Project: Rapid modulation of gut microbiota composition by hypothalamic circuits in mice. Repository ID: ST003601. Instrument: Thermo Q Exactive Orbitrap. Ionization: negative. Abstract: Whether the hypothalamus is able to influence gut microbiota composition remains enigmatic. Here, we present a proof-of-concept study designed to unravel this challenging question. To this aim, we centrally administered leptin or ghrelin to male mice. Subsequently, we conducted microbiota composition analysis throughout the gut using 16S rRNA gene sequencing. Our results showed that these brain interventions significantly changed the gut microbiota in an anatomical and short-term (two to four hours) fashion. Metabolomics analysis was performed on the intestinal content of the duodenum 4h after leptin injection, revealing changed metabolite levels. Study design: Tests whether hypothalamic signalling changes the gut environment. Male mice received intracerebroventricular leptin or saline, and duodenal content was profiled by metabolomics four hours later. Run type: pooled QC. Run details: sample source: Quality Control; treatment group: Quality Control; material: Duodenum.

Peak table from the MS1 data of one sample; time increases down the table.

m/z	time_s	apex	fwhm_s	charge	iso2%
191.0205	774	4.2e4	64	-	-
142.9762	778	4.7e5	29	-	-
248.9220	778	3.0e5	32	-	-
194.9471	778	2.9e5	22	-	-
174.9477	778	1.2e5	29	-	-
192.0344	778	1.0e5	42	-	-
96.0099	778	7.0e4	93	-	-
133.0103	778	6.6e4	48	-	-
91.0174	778	6.6e4	48	-	-
314.9055	778	5.9e4	13	-	-
173.0577	778	4.9e4	93	-	-
269.0883	778	3.1e4	26	-	-
164.9580	781	5.5e5	29	-	-
216.0994	781	5.1e5	13	-	-
86.0001	781	3.4e5	96	-	-
175.0257	781	2.3e5	35	-	-
159.9663	781	2.1e5	22	-	-
216.9289	781	1.8e5	26	-	-
279.0943	781	1.5e5	13	-	-
182.9976	781	1.3e5	103	-	-
268.0783	781	1.1e5	19	-	-
176.9369	781	6.5e4	13	-	-
180.9319	781	6.1e4	22	-	-
284.9158	781	5.8e4	22	-	-
189.0523	781	5.5e4	13	-	-
267.9526	781	5.0e4	42	-	-
62.9854	781	4.8e4	38	-	-
199.1097	781	4.5e4	32	-	-
336.8876	781	4.5e4	26	-	-
300.9317	781	4.1e4	22	-	-
186.9346	781	3.6e4	42	-	-
138.8614	781	3.5e4	19	-	-
220.9625	781	3.1e4	74	-	-
188.9340	781	2.9e4	70	-	-
131.0474	784	5.5e5	13	-	-
132.8691	784	4.1e5	38	-	-
233.0783	784	2.5e5	19	-	-
276.1199	784	2.4e5	10	-	-
232.9314	784	1.9e5	45	1	-
181.9481	784	1.8e5	29	-	-
232.9445	784	1.7e5	29	-	-
339.1162	784	1.1e5	22	-	-
136.8643	784	1.1e5	38	-	-
229.9375	784	1.1e5	48	-	-
154.9293	784	9.5e4	29	-	-
229.0058	784	8.2e4	32	-	-
259.0221	784	7.8e4	19	-	-
63.9926	784	6.5e4	38	-	-
254.9264	784	5.5e4	26	-	-
333.1418	784	5.2e4	29	-	-
321.0874	784	4.9e4	38	-	-
156.9263	784	4.6e4	26	-	-
249.9348	784	4.3e4	26	-	-
196.8950	784	3.8e4	26	-	-
91.0274	787	4.1e5	32	-	-
134.8663	787	2.9e5	35	-	-
129.9770	787	2.8e5	35	-	-
254.0152	787	1.2e5	38	-	-
437.2515	787	7.6e4	13	-	-
159.9730	787	6.6e4	29	-	-
413.1791	787	6.5e4	13	-	-
84.9518	787	4.5e4	74	-	-
137.0467	787	3.4e4	26	-	-
116.9084	787	3.1e4	32	-	-
91.0155	790	1.0e5	26	-	-
187.8618	790	7.4e4	22	-	-
121.9452	790	3.6e4	13	-	-
82.9466	790	3.1e4	22	-	-
148.9713	790	3.0e4	16	-	-
301.9061	790	2.9e4	19	-	-
246.1095	794	4.1e5	13	-	-
309.1050	794	1.3e5	13	-	-
260.0885	794	5.0e4	35	-	-
139.0049	794	4.6e4	257	-	-
153.0317	794	4.2e4	151	-	-
165.0315	794	3.3e4	48	-	-
267.1460	797	6.1e5	13	-	-
330.1419	797	2.5e5	13	-	-
202.0842	797	1.6e5	16	-	-
157.9772	797	1.0e5	29	-	-
162.8402	797	7.1e4	19	-	-
116.9299	797	6.5e4	74	-	-
371.2668	797	6.2e4	32	-	-
107.9951	797	5.5e4	32	-	-
190.0188	797	4.4e4	29	-	-
156.0063	797	3.7e4	80	-	-
90.9809	800	4.2e5	48	-	-
306.1308	800	9.7e4	22	-	-
84.0097	800	3.7e4	67	-	-
144.9930	800	3.4e4	26	-	-
297.2437	800	3.3e4	51	-	-
184.0626	800	2.4e4	22	-	-
102.0206	803	3.2e5	26	-	-
91.0140	803	1.7e5	13	-	-
390.1632	803	6.3e4	13	-	-
141.0318	803	4.1e4	105	-	-
227.0775	803	2.2e4	26	-	-
354.0727	806	1.7e5	19	-	-
294.0695	806	1.2e5	13	-	-
627.1930	806	9.1e4	13	-	-
